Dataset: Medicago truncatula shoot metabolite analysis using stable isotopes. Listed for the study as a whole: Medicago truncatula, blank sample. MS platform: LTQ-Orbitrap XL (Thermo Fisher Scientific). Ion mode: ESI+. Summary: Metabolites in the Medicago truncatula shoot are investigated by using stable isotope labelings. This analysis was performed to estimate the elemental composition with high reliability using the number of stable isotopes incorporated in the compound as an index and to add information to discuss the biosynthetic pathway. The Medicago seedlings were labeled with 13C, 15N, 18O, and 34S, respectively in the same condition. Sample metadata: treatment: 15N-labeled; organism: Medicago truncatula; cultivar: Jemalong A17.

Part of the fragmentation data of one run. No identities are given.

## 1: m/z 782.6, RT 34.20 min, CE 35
mass/charge,Int.
366.6,0.145
385.5,0.075
453.4,0.056
501.8,0.087
502.5,0.331
520.5,0.256
536.4,0.050
540.4,0.073
576.4,0.099
598.5,0.180
599.4,0.099
641.7,0.054
646.3,0.065
648.8,0.050
683.6,0.081
721.4,0.064
722.3,1.000
723.4,0.610
736.7,0.139
763.2,0.044
763.8,0.069
764.7,0.097

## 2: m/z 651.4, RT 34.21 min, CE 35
mass/charge,Int.
407.4,0.075
411.4,0.124
422.9,0.219
435.6,0.215
442.4,0.071
453.2,0.390
471.2,0.948
503.1,0.093
512.3,0.265
540.8,0.077
557.2,0.069
563.7,0.141
565.1,0.080
575.5,0.111
605.2,0.079
607.2,0.133
615.6,0.079
619.3,1.000
627.5,0.107
631.2,0.064
632.2,0.087
633.3,0.350

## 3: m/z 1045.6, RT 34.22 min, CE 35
mass/charge,Int.
556.2,0.281
568.5,0.195
582.3,0.184
629.2,0.458
676.0,0.362
710.1,0.310
719.1,0.183
784.0,0.313
846.5,0.145
864.4,0.125
878.2,0.182
882.6,0.301
955.7,0.162
961.5,0.166
965.3,0.428
983.5,0.542
992.7,0.162
1000.3,0.273
1014.4,1.000
1024.4,0.249

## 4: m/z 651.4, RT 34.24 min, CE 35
mass/charge,Int.
407.2,0.047
409.3,0.034
423.2,0.049
435.5,0.077
441.2,0.061
452.8,0.037
453.4,0.195
471.1,1.000
488.1,0.033
489.0,0.196
617.1,0.187
618.2,0.101
619.2,0.033
633.1,0.032

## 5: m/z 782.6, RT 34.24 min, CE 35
mass/charge,Int.
502.3,0.442
514.4,0.058
520.3,0.284
520.9,0.087
527.9,0.056
540.9,0.076
575.5,0.060
598.7,0.168
599.5,0.158
610.0,0.071
612.0,0.077
641.5,0.075
666.3,0.070
675.7,0.069
684.4,0.066
685.1,0.142
696.0,0.058
697.9,0.074
722.5,1.000
723.5,0.898
763.0,0.064
764.7,0.264

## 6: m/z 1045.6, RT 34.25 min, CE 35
mass/charge,Int.
386.4,0.415
447.3,0.336
465.4,0.416
571.5,0.917
582.3,0.399
670.6,0.631
753.2,0.267
790.3,0.329
823.9,0.630
827.5,0.553
831.0,0.508
878.3,0.512
883.7,0.466
899.2,0.273
925.7,0.668
941.6,0.447
981.3,0.233
982.4,1.000
990.0,0.655
999.1,0.495
1011.0,0.329
1027.2,0.868

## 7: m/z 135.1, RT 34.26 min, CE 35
mass/charge,Int.
88.1,0.067
89.0,1.000
107.1,0.031
116.9,0.130

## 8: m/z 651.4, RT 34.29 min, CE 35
mass/charge,Int.
209.0,0.163
322.1,0.111
373.4,0.119
410.1,0.181
431.3,0.137
435.6,0.107
453.4,0.147
471.3,0.687
489.0,0.165
498.8,0.106
512.2,0.198
553.0,0.180
558.0,0.113
566.5,0.124
571.2,0.190
572.5,0.115
601.2,0.102
607.3,0.292
615.4,0.114
619.2,1.000
623.2,0.188
633.1,0.497

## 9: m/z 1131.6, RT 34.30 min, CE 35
mass/charge,Int.
716.2,0.143
721.1,0.230
863.2,0.371
985.2,0.257
987.4,0.751
1010.7,0.180
1016.5,0.512
1017.3,0.058
1027.5,0.534
1046.1,1.000
1047.4,0.207
1093.5,0.160
1113.2,0.392

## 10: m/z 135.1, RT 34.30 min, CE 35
mass/charge,Int.
88.1,0.066
89.0,1.000
107.0,0.044
117.0,0.132

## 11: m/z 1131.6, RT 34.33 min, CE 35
mass/charge,Int.
503.0,0.252
508.0,0.126
569.6,0.168
678.8,0.224
687.1,0.561
803.4,0.685
833.7,0.356
938.4,1.000
975.6,0.077
980.7,0.070
1043.9,0.622
1068.6,0.320
1095.7,0.064
1113.5,0.623

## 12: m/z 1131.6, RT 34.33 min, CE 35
mass/charge,Int.
775.4,0.470
786.8,0.227
860.4,0.157
914.0,0.092
970.6,0.103
976.7,0.330
1026.8,0.157
1047.6,0.246
1067.6,0.060
1070.6,0.137
1077.9,1.000
1099.3,0.364

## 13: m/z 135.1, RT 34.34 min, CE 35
mass/charge,Int.
88.9,1.000
107.0,0.039
117.0,0.112

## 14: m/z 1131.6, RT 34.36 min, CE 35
mass/charge,Int.
405.4,0.190
423.5,0.809
441.3,0.192
511.2,0.212
581.3,0.953
599.2,0.521
617.1,0.107
655.4,0.606
669.2,0.244
672.5,0.121
673.2,0.328
687.1,0.139
719.0,0.199
742.9,0.125
743.6,0.114
761.0,0.120
775.1,0.644
831.0,0.346
848.9,0.610
899.2,1.000
918.7,0.109
1010.9,0.168

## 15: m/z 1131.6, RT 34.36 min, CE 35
mass/charge,Int.
351.4,0.131
502.9,0.226
513.4,0.766
537.2,0.230
594.3,0.235
724.5,0.438
773.3,0.195
889.6,0.199
894.4,0.325
943.0,0.217
1056.5,0.381
1069.8,0.129
1086.5,0.091
1092.3,0.521
1114.5,1.000

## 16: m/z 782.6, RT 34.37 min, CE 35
mass/charge,Int.
285.4,0.052
385.3,0.154
407.2,0.076
459.4,0.072
502.4,0.392
513.4,0.055
520.6,0.265
540.5,0.052
544.2,0.094
588.2,0.059
598.7,0.101
599.5,0.194
620.5,0.061
641.5,0.205
684.0,0.089
717.6,0.072
722.3,1.000
723.5,0.898
737.0,0.051
746.3,0.069
757.9,0.057
766.0,0.169

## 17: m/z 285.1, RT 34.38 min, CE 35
mass/charge,Int.
229.1,0.314
257.2,1.000
267.3,0.034

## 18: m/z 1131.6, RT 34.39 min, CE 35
mass/charge,Int.
405.4,0.142
423.3,0.639
441.1,0.119
511.4,0.218
580.7,0.101
581.4,0.813
599.1,0.480
617.0,0.091
655.2,0.533
669.4,0.149
673.0,0.224
687.1,0.075
709.2,0.068
719.0,0.143
743.4,0.159
761.0,0.095
775.3,0.407
830.7,0.120
831.4,0.098
849.0,0.414
899.1,1.000
1010.9,0.066

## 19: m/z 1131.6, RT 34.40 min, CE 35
mass/charge,Int.
460.4,0.146
467.3,0.161
739.2,0.217
797.5,0.171
956.7,0.415
1002.3,1.000
1047.8,0.482
1057.1,0.413
1086.0,0.189
1088.6,0.503
1114.2,0.915
1115.4,0.335

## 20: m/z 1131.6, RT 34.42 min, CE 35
mass/charge,Int.
481.8,0.747
591.9,0.366
805.4,0.402
879.4,0.785
970.4,0.183
987.2,0.219
1032.2,0.231
1047.6,0.149
1049.0,0.063
1093.4,0.144
1097.9,1.000
1118.7,0.936

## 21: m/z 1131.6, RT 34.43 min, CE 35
mass/charge,Int.
405.4,0.246
423.3,0.751
441.2,0.102
511.2,0.190
581.4,1.000
599.2,0.498
655.2,0.574
669.2,0.208
672.5,0.085
673.2,0.236
686.9,0.076
718.8,0.220
743.3,0.190
775.2,0.571
831.0,0.237
835.0,0.090
849.1,0.338
899.0,0.914
918.9,0.091
937.1,0.089
950.9,0.088
1098.9,0.090

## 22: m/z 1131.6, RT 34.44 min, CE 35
mass/charge,Int.
431.2,0.928
511.1,0.411
655.5,0.114
766.2,0.103
787.9,0.172
824.4,0.585
852.4,0.144
1014.2,0.298
1046.1,0.301
1047.2,0.946
1082.6,0.152
1086.0,0.244
1088.9,0.069
1105.7,1.000
1114.3,0.487

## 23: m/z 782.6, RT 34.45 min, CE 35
mass/charge,Int.
389.9,0.041
460.6,0.060
502.5,0.377
520.4,0.069
533.3,0.075
552.4,0.059
553.8,0.046
597.0,0.119
598.1,0.039
599.8,0.106
618.3,0.042
621.9,0.037
639.6,0.084
641.3,0.146
684.7,0.138
708.4,0.054
718.9,0.041
722.4,1.000
723.4,0.619
736.2,0.045
738.6,0.126
764.5,0.127

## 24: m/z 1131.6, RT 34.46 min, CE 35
mass/charge,Int.
471.1,0.250
618.6,0.094
905.4,0.571
928.4,0.061
970.3,0.129
973.4,0.258
1041.3,0.192
1048.5,0.591
1070.5,0.069
1115.2,1.000

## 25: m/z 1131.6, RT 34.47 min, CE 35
mass/charge,Int.
405.5,0.178
423.3,0.756
441.2,0.148
511.3,0.221
581.4,1.000
598.6,0.183
599.3,0.342
617.3,0.082
654.7,0.075
655.4,0.461
669.4,0.204
673.1,0.291
719.0,0.156
743.3,0.119
775.1,0.544
830.6,0.073
831.3,0.167
849.0,0.307
899.0,0.889
919.1,0.077
937.2,0.083
993.0,0.078

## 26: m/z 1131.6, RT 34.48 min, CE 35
mass/charge,Int.
633.8,0.287
659.3,0.422
710.1,0.580
713.2,0.166
727.3,1.000
796.5,0.844
933.7,0.647
975.7,0.435
989.9,0.413
1042.4,0.362
1047.1,0.673
1057.8,0.534
1070.6,0.521
1100.2,0.314

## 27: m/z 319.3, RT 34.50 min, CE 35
mass/charge,Int.
265.4,0.038
283.3,0.406
301.3,1.000

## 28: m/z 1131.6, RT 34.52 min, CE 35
mass/charge,Int.
449.9,0.482
793.2,0.488
807.5,0.590
875.6,0.241
969.8,0.179
997.6,0.949
1010.6,1.000
1017.1,0.645
1023.7,0.155
1028.2,0.488
1067.1,0.915
1068.4,0.687
1085.4,0.169

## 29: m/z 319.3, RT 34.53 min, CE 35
mass/charge,Int.
265.4,0.049
283.3,0.404
301.3,1.000

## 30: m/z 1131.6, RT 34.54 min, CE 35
mass/charge,Int.
351.0,0.176
748.0,0.072
852.3,0.438
887.9,0.158
989.3,0.275
1046.6,0.130
1047.6,0.146
1051.8,0.247
1086.0,0.101
1096.6,0.746
1116.6,1.000

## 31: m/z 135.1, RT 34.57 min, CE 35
mass/charge,Int.
88.9,1.000
107.0,0.033
116.9,0.109

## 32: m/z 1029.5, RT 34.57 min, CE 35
mass/charge,Int.
481.1,0.194
535.3,0.095
541.2,0.135
564.4,0.110
581.2,0.150
599.1,0.384
617.4,0.118
779.8,0.245
801.3,0.116
802.3,0.122
857.2,0.189
860.7,0.115
870.7,0.122
885.7,0.218
944.1,0.161
944.8,0.154
948.4,1.000
950.5,0.151
954.8,0.208
985.7,0.174
993.6,0.323
1011.4,0.127

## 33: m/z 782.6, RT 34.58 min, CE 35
mass/charge,Int.
321.2,0.338
415.2,0.164
453.4,0.156
502.7,0.199
503.3,0.615
505.3,0.266
520.5,0.186
521.5,0.365
539.4,0.226
549.0,0.285
587.0,0.152
643.5,0.174
679.4,0.295
685.7,0.336
695.3,0.300
697.8,0.234
723.4,0.413
724.4,1.000
736.9,0.331
737.9,0.179
739.6,0.326
765.3,0.995

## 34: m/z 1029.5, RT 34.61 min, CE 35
mass/charge,Int.
404.7,0.120
524.2,0.234
553.2,0.132
596.1,0.165
599.5,0.125
634.5,0.358
710.0,0.221
724.2,0.113
729.0,0.111
802.2,0.405
855.0,0.265
867.8,0.131
906.4,0.195
925.9,0.141
944.3,0.610
946.6,0.168
948.4,1.000
959.7,0.249
961.3,0.123
966.0,0.479
986.7,0.117
1011.4,0.144

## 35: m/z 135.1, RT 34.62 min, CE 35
mass/charge,Int.
88.2,0.060
89.0,1.000
107.1,0.031
116.9,0.142

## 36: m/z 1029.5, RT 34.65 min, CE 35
mass/charge,Int.
547.6,0.217
559.6,0.139
599.7,0.172
707.8,0.107
733.2,0.253
745.5,0.134
788.8,0.147
802.5,0.419
848.5,0.287
849.5,0.107
867.4,0.072
885.8,0.192
897.1,0.143
944.5,1.000
948.6,0.307
950.5,0.536
983.1,0.696
984.5,0.097
985.5,0.091
997.6,0.301
1010.2,0.308
1011.2,0.163

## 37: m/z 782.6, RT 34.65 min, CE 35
mass/charge,Int.
333.4,0.130
409.3,0.117
431.7,0.111
439.8,0.192
458.3,0.222
503.7,0.138
520.6,0.096
583.4,0.144
600.5,0.242
642.7,0.466
677.3,0.136
685.5,0.131
723.1,0.126
724.5,1.000
729.3,0.191
730.0,0.109
737.3,0.265
739.3,0.145
747.4,0.259
751.5,0.410
756.5,0.189
765.2,0.100

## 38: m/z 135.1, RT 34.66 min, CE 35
mass/charge,Int.
88.1,0.061
89.0,1.000
107.1,0.039
116.9,0.135

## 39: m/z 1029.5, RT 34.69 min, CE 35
mass/charge,Int.
494.3,0.081
503.9,0.046
609.6,0.047
669.3,0.053
689.4,0.117
728.3,0.050
737.2,0.042
752.5,0.091
788.8,0.146
814.0,0.052
863.3,0.053
864.5,0.069
867.7,0.065
885.8,0.082
888.2,0.077
930.6,0.075
933.7,0.083
944.5,1.000
948.5,0.118
961.7,0.226
1011.0,0.322
1011.6,0.106

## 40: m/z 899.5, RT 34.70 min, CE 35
mass/charge,Int.
365.5,0.059
405.3,0.119
423.4,0.802
435.3,0.036
441.2,0.046
511.3,0.274
581.2,1.000
598.8,0.087
599.5,0.360
669.4,0.267
687.3,0.112
701.4,0.048
718.8,0.067
736.7,0.049
761.1,0.040
813.8,0.035
830.9,0.036
881.2,0.041

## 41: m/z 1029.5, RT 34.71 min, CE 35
mass/charge,Int.
405.5,0.065
409.2,0.065
423.3,0.371
441.3,0.387
458.7,0.050
581.4,0.140
599.2,0.784
616.5,0.060
617.2,0.378
635.0,0.091
655.3,0.089
673.3,1.000
691.2,0.182
727.1,0.088
797.2,0.561
831.3,0.050
848.4,0.102
849.1,0.229
853.2,0.060
866.4,0.089
867.2,0.250
1010.5,0.068

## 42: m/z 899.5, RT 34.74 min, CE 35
mass/charge,Int.
391.1,0.031
405.4,0.196
421.5,0.056
423.4,1.000
441.3,0.039
493.1,0.082
511.2,0.376
543.4,0.030
581.4,0.843
589.4,0.053
599.3,0.405
669.3,0.241
701.5,0.035
718.6,0.065
736.2,0.049
759.5,0.061
802.3,0.032
880.9,0.085
881.6,0.069

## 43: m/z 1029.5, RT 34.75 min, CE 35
mass/charge,Int.
405.3,0.073
408.9,0.062
423.4,0.406
441.3,0.462
459.0,0.040
581.4,0.188
599.3,0.822
616.9,0.562
635.0,0.098
655.5,0.096
672.8,0.222
673.4,1.000
691.1,0.244
727.1,0.066
796.6,0.066
797.3,0.697
831.2,0.064
849.0,0.332
853.0,0.100
866.9,0.354
993.3,0.046
1011.1,0.041

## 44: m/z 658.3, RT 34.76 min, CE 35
mass/charge,Int.
231.1,0.034
249.0,0.030
275.9,0.062
285.1,0.050
327.2,0.047
345.2,0.114
377.0,0.041
411.2,0.042
429.0,0.206
447.2,0.840
465.0,1.000
517.4,0.033
533.3,0.093
570.1,0.111
640.4,0.107

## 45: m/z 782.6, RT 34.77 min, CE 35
mass/charge,Int.
411.4,0.039
439.4,0.069
457.3,0.586
467.1,0.067
502.5,0.331
520.4,0.159
539.4,0.070
578.7,0.051
598.5,0.135
599.5,0.169
641.4,0.148
684.6,0.062
701.2,0.174
718.8,0.229
721.8,0.188
722.5,0.550
723.5,0.389
728.9,0.054
746.5,0.124
747.2,1.000
760.3,0.061
764.5,0.113

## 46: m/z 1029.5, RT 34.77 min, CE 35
mass/charge,Int.
446.4,0.297
493.5,0.346
617.4,0.795
627.6,0.198
705.4,0.274
721.9,0.451
737.5,0.347
790.3,0.181
825.6,0.239
830.7,0.267
837.6,0.309
842.9,0.172
850.4,0.329
885.4,1.000
886.7,0.524
944.0,0.668
951.6,0.615
965.2,0.383
966.9,0.496
986.8,0.559
997.8,0.369
1012.4,0.417

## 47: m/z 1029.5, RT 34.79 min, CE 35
mass/charge,Int.
405.3,0.085
409.1,0.081
423.4,0.455
441.3,0.435
533.6,0.033
551.1,0.042
581.3,0.152
598.8,0.099
599.4,0.794
617.0,0.621
634.9,0.140
655.4,0.065
672.8,0.202
673.4,1.000
690.9,0.250
726.9,0.060
797.2,0.850
831.0,0.055
848.5,0.085
849.1,0.267
853.2,0.076
867.1,0.255

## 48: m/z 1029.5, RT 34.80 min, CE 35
mass/charge,Int.
543.5,0.579
575.4,0.313
617.4,0.267
707.4,0.746
728.3,0.252
746.4,0.238
749.7,0.701
753.9,0.357
787.2,0.444
789.5,1.000
838.5,0.394
867.8,0.251
885.7,0.685
909.3,0.662
918.4,0.427
925.5,0.262
945.5,0.459
951.5,0.532
967.5,0.521
984.9,0.225
988.4,0.397
1013.5,0.267

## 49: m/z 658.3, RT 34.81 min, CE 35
mass/charge,Int.
249.1,0.037
276.0,0.067
277.1,0.052
285.3,0.059
327.2,0.036
345.1,0.131
377.2,0.040
411.0,0.050
429.0,0.210
447.1,0.972
464.3,0.130
465.1,1.000
526.9,0.035
533.2,0.094
570.1,0.148
640.0,0.031
640.6,0.103

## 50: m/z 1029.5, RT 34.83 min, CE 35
mass/charge,Int.
405.5,0.075
409.0,0.068
423.4,0.360
441.3,0.430
581.3,0.152
599.2,0.849
616.4,0.066
617.0,0.457
635.1,0.091
655.3,0.054
673.2,1.000
690.2,0.034
690.9,0.227
726.9,0.041
796.6,0.040
797.2,0.675
831.2,0.050
848.6,0.066
849.2,0.213
853.0,0.061
867.0,0.222
993.1,0.043

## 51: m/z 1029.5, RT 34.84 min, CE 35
mass/charge,Int.
336.4,0.213
674.8,0.196
737.2,0.509
738.3,0.713
753.6,0.160
799.8,0.178
831.6,0.522
840.5,0.230
851.9,0.226
868.9,0.175
885.6,1.000
903.8,0.392
925.7,0.700
946.0,0.191
949.4,0.246
952.6,0.273
968.0,0.488
983.9,0.164
985.4,0.442
1011.6,0.348
1012.5,0.377
1021.6,0.217

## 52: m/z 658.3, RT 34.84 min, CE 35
mass/charge,Int.
217.0,0.034
275.9,0.067
277.1,0.036
285.2,0.042
345.2,0.131
377.0,0.039
429.2,0.214
447.1,0.883
465.0,1.000
533.2,0.104
570.1,0.166
640.4,0.125

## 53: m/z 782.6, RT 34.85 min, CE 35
mass/charge,Int.
375.6,0.104
457.2,0.289
466.8,0.094
471.8,0.117
502.4,0.734
504.6,0.097
520.4,0.200
540.6,0.110
598.7,0.115
638.3,0.083
641.4,0.185
684.7,0.110
701.1,0.166
702.2,0.103
718.9,0.142
721.8,0.348
722.5,1.000
723.5,0.798
735.7,0.088
737.5,0.086
739.1,0.188
747.2,0.538

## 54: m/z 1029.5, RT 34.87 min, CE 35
mass/charge,Int.
390.9,0.033
405.4,0.077
408.9,0.070
423.3,0.381
441.3,0.446
551.4,0.044
581.4,0.149
598.7,0.067
599.3,0.814
616.9,0.404
635.2,0.075
655.3,0.072
673.3,1.000
690.9,0.206
726.9,0.042
797.2,0.696
831.1,0.053
848.4,0.068
849.2,0.228
852.9,0.080
866.5,0.030
867.1,0.244

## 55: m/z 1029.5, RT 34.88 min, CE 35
mass/charge,Int.
416.3,0.158
458.2,0.165
548.2,0.107
618.7,0.174
661.3,0.137
678.2,0.223
688.9,0.168
747.4,0.343
758.3,0.267
788.6,0.152
826.3,0.099
868.2,0.204
916.0,0.422
925.7,0.658
931.8,0.164
945.3,0.666
951.5,1.000
952.5,0.314
966.6,0.257
984.1,0.263
986.6,0.180
1001.7,0.396

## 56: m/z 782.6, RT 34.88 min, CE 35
mass/charge,Int.
263.1,0.161
438.9,0.124
457.2,0.248
479.5,0.081
502.3,0.215
503.2,0.155
520.5,0.452
597.9,0.082
598.5,0.156
599.6,0.252
641.7,0.097
656.8,0.086
684.5,0.199
701.3,0.093
721.0,0.077
722.5,1.000
723.5,0.781
737.7,0.098
746.7,0.104
747.4,0.340
764.2,0.112
766.7,0.101

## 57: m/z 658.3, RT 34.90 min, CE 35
mass/charge,Int.
217.1,0.045
276.0,0.062
277.1,0.050
285.4,0.055
309.1,0.030
327.2,0.041
345.2,0.111
376.9,0.033
410.9,0.049
429.2,0.238
447.2,0.862
464.5,0.050
465.2,1.000
515.2,0.031
517.4,0.048
533.3,0.082
570.1,0.124
639.9,0.073
640.5,0.289

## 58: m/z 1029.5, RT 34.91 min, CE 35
mass/charge,Int.
391.2,0.044
405.5,0.078
408.9,0.077
423.4,0.496
441.4,0.586
581.6,0.167
599.2,1.000
616.3,0.064
617.0,0.560
635.0,0.115
655.2,0.083
672.6,0.130
673.3,0.959
691.0,0.256
727.2,0.060
797.1,0.829
831.4,0.050
848.6,0.174
849.4,0.180
853.1,0.068
867.0,0.256
993.1,0.073

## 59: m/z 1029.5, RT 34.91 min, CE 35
mass/charge,Int.
331.2,0.095
593.2,0.126
599.6,0.291
753.6,0.264
789.6,0.357
790.6,0.133
802.6,0.228
830.7,0.109
841.3,0.092
853.7,0.088
868.6,0.064
886.2,0.217
886.9,0.178
889.5,0.091
944.6,0.177
951.7,0.350
952.7,0.301
966.4,0.072
968.8,0.159
1011.5,1.000
1012.2,0.205
1026.0,0.075

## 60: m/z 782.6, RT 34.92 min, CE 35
mass/charge,Int.
263.2,0.194
439.3,0.211
457.2,0.929
485.2,0.146
501.5,0.071
502.4,0.442
503.2,0.241
520.5,0.300
559.6,0.087
578.7,0.075
598.2,0.142
599.6,0.118
641.3,0.127
681.3,0.074
721.9,0.194
722.5,0.929
723.5,1.000
736.2,0.106
738.4,0.130
747.1,0.320
764.5,0.304
772.5,0.075
